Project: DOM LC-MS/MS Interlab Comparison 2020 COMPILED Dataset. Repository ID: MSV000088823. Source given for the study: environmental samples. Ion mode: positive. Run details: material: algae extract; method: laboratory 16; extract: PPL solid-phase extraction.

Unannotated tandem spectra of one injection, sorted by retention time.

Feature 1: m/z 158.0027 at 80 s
78.997 5; 97.007 29; 106.992 25; 111.968 3; 125.002 100
129.979 3; 148.018 3

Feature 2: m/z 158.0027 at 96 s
69.070 2; 78.997 5; 97.007 29; 98.060 4; 106.992 24
112.075 2; 125.002 100; 148.018 2

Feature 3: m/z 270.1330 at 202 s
70.065 11; 83.049 6; 100.039 9; 107.085 25; 108.044 10
119.060 13; 124.075 5; 125.096 100; 134.059 9; 136.111 10
146.044 25; 152.070 6; 168.064 7; 178.122 5; 182.116 10
196.059 7; 206.118 8; 210.148 7; 212.117 6; 224.127 85
252.122 23; 252.158 10

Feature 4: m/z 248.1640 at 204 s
84.959 4; 109.064 4; 110.060 8; 136.075 9; 138.055 8
146.095 6; 148.075 3; 149.107 5; 161.083 11; 166.122 3
172.112 14; 174.091 100; 184.132 6; 186.127 4; 187.135 3
190.122 5; 192.101 8; 202.086 5; 212.143 33; 230.153 96
237.908 7; 248.167 61

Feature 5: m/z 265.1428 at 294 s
85.064 28; 93.069 20; 99.044 38; 101.059 10; 109.065 9
119.085 7; 121.101 25; 123.080 12; 127.039 6; 159.116 7
161.096 6; 181.085 9; 183.100 10; 187.111 8; 201.126 6
205.121 20; 207.101 8; 219.136 8; 229.121 6; 242.047 6
247.131 23; 265.140 100

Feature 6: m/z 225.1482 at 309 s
81.070 20; 85.028 60; 95.085 31; 97.064 21; 107.085 20
109.064 42; 109.101 18; 121.101 75; 123.080 38; 123.116 29
139.111 27; 147.116 29; 149.096 40; 151.075 21; 161.132 26
165.127 52; 167.106 19; 179.142 79; 189.127 42; 207.137 94
207.185 23; 225.146 100

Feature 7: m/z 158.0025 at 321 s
72.937 3; 75.001 3; 78.997 5; 90.947 3; 91.054 3
97.007 27; 105.070 5; 106.992 23; 113.963 9; 116.053 3
125.002 100; 131.974 7; 133.101 11; 148.018 3

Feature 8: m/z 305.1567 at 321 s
82.065 13; 83.068 4; 105.033 7; 106.036 4; 108.080 3
150.091 4; 151.094 5; 182.117 67; 183.121 98; 305.157 100

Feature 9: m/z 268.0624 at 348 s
142.978 9; 160.989 7; 209.025 3; 227.036 29; 245.046 100
250.052 5; 263.057 19; 268.062 12

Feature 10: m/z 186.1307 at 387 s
61.010 34; 62.990 6; 69.070 4; 71.049 4; 71.085 3
75.026 16; 77.005 8; 79.021 70; 81.000 9; 83.085 5
88.075 4; 93.036 59; 95.016 32; 96.995 4; 102.037 3
107.052 17; 121.067 5; 127.093 4; 145.104 26; 163.114 100
181.125 7; 186.130 7

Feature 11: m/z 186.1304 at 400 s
61.010 31; 62.990 6; 75.026 13; 77.005 8; 79.021 71
81.000 9; 83.085 4; 93.036 55; 95.015 30; 96.995 3
102.036 3; 107.052 16; 113.026 2; 116.052 2; 117.073 2
121.067 6; 127.093 4; 135.083 3; 145.104 25; 163.114 100
181.125 7; 186.130 6

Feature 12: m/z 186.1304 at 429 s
61.010 31; 62.990 5; 75.026 15; 77.005 7; 79.021 69
81.000 8; 83.085 3; 93.036 54; 95.016 30; 96.995 3
102.037 4; 107.052 16; 113.026 2; 116.052 3; 117.073 2
121.067 5; 127.093 3; 135.083 3; 145.104 25; 163.114 100
181.125 7; 186.130 6

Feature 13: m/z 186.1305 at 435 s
55.054 2; 61.010 40; 62.990 7; 75.026 18; 77.005 9
79.021 69; 81.000 7; 83.085 4; 93.036 56; 95.016 28
96.995 3; 102.037 3; 107.052 16; 117.073 3; 121.067 6
127.093 4; 135.083 2; 145.104 25; 163.114 100; 181.125 6
186.130 6

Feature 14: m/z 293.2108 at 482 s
67.054 37; 69.070 39; 81.070 57; 93.070 44; 95.049 39
95.085 64; 99.080 39; 107.085 52; 109.065 35; 109.101 54
119.085 46; 121.101 42; 123.080 43; 125.096 40; 133.101 39
137.096 39; 145.101 33; 147.116 33; 149.096 38; 151.111 56
257.190 31; 275.200 100

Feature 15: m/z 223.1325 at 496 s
69.070 8; 81.070 14; 85.028 100; 95.085 13; 107.085 12
109.101 31; 121.101 16; 125.059 8; 135.116 9; 137.096 15
139.111 28; 139.122 8; 145.100 8; 153.054 11; 163.111 18
165.091 21; 167.070 12; 177.127 8; 181.121 9; 195.137 12
205.121 16; 223.129 67

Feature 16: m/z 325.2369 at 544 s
55.054 47; 67.054 68; 69.070 52; 71.085 42; 81.070 100
83.085 71; 93.070 75; 95.085 96; 97.101 42; 99.080 68
107.085 72; 109.101 73; 111.080 80; 119.085 58; 121.101 74
125.096 67; 133.101 58; 135.116 42; 145.101 42; 275.199 93
289.215 42; 307.226 39

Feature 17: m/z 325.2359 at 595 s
57.070 5; 67.054 9; 69.070 7; 71.085 5; 79.054 5
81.070 11; 83.085 7; 93.070 8; 95.085 18; 99.080 5
107.085 8; 109.101 12; 119.085 6; 121.101 8; 125.096 8
133.101 7; 137.096 5; 149.096 5; 275.200 8; 289.216 5
307.227 5; 325.234 100

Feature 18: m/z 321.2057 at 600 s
55.054 26; 57.034 38; 67.054 34; 79.054 24; 81.070 25
83.085 22; 93.070 20; 95.085 17; 97.101 48; 107.085 33
109.101 22; 113.060 43; 119.085 17; 125.096 55; 135.080 32
153.091 17; 159.080 40; 203.127 18; 233.153 20; 271.169 34
289.179 100; 321.203 76

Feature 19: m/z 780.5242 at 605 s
61.027 4; 69.069 4; 73.027 3; 81.068 3; 83.084 4
85.027 4; 91.037 4; 95.084 3; 97.099 2; 121.099 3
290.211 39; 308.221 17; 311.257 19; 364.248 7; 382.258 16
554.371 2; 600.461 2; 618.471 100; 619.474 2; 780.525 64

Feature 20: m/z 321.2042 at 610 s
67.054 4; 79.054 3; 81.070 5; 83.085 3; 93.070 6
95.085 5; 107.085 4; 109.101 5; 111.080 3; 119.085 3
121.101 3; 131.085 4; 139.075 13; 145.101 4; 149.096 3
151.112 4; 163.111 13; 167.070 7; 243.174 5; 271.169 8
289.179 14; 321.203 100

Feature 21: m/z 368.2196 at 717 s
67.054 3; 69.070 3; 70.065 4; 81.070 3; 83.085 3
95.086 3; 96.992 77; 97.065 3; 97.101 2; 104.070 6
116.071 5; 121.101 3; 128.982 3; 130.087 2; 166.062 15
181.086 14; 194.115 4; 210.110 100; 229.001 2; 332.301 2
350.312 7

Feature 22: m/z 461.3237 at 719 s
57.070 3; 69.069 2; 71.085 2; 81.070 2; 83.085 2
93.069 1; 95.086 2; 105.000 1; 107.085 1; 109.101 2
119.015 3; 131.085 1; 195.099 52; 204.099 4; 205.102 2
289.212 3; 349.856 2; 355.869 3; 380.839 3; 393.849 11
456.854 3; 461.320 100

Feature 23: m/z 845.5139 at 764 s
59.049 4; 61.029 4; 71.085 2; 73.028 4; 81.070 2
85.028 4; 91.039 5; 95.085 3; 243.084 4; 313.274 5
335.219 9; 427.193 3; 439.191 3; 497.307 46; 553.297 12
669.418 4; 683.433 23; 695.432 19; 709.448 3; 791.528 9
809.537 100; 845.513 95

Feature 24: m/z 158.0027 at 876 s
78.997 6; 95.085 3; 97.007 28; 102.091 3; 106.992 28
125.002 100; 129.979 4; 147.989 3; 148.018 4

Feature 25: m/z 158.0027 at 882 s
78.997 5; 97.007 27; 106.992 24; 125.002 100; 148.018 4

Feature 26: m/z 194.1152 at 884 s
58.065 16; 58.961 1; 72.937 1; 82.933 1; 105.033 1
107.049 1; 107.959 1; 108.961 7; 113.964 4; 118.954 3
131.974 3; 135.044 46; 141.970 10; 142.978 4; 147.956 1
149.059 2; 155.974 1; 156.957 1; 170.914 2; 170.973 13
188.925 10; 194.117 100

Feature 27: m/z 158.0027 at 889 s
78.997 5; 97.007 27; 106.992 25; 125.002 100; 148.018 4

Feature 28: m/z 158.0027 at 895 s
78.997 5; 97.007 28; 106.992 24; 125.002 100; 148.018 3

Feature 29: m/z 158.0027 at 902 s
78.997 4; 97.007 27; 106.992 25; 125.002 100; 148.018 4

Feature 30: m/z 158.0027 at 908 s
78.997 5; 97.007 27; 106.992 25; 125.002 100; 148.018 3

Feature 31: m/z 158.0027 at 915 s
78.997 5; 97.007 27; 106.992 25; 125.002 100; 148.018 2

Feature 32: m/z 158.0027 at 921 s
78.997 6; 97.007 27; 106.992 24; 125.002 100; 148.018 3

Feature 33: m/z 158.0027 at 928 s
78.997 5; 97.007 26; 106.992 24; 125.002 100; 148.018 2

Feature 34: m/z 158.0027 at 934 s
78.997 5; 97.007 27; 106.992 25; 125.002 100; 148.018 3

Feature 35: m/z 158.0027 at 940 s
53.939 2; 78.997 5; 97.007 29; 106.992 24; 125.002 100

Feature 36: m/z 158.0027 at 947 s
53.939 3; 78.997 6; 97.007 25; 106.992 23; 125.002 100
148.018 3

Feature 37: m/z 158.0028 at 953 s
53.940 2; 78.997 5; 97.007 28; 106.992 26; 125.002 100
148.018 3

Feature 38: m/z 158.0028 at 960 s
53.939 2; 78.997 5; 97.007 25; 106.992 22; 125.002 100
148.018 2

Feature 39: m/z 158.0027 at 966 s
53.939 3; 78.997 4; 97.007 29; 106.992 25; 125.002 100
148.018 2

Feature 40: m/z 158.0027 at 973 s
53.939 3; 78.997 4; 97.007 27; 106.992 23; 125.002 100
148.019 2

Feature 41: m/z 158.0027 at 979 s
53.939 3; 78.997 6; 97.007 28; 106.992 25; 125.002 100
148.018 3

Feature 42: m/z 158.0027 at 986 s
53.939 3; 78.997 5; 97.007 25; 106.992 26; 125.002 100
148.019 3

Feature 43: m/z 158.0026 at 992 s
53.939 3; 78.997 5; 97.007 30; 106.992 26; 125.002 100
148.018 3

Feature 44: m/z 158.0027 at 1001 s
53.939 3; 78.997 5; 97.007 26; 106.992 25; 125.002 100
148.019 2

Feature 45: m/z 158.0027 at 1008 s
53.939 2; 78.997 5; 97.007 29; 106.992 25; 125.002 100
148.018 3

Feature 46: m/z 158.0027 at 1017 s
53.939 4; 78.997 4; 97.007 27; 106.992 24; 125.002 100
145.970 2; 148.019 3; 151.960 2
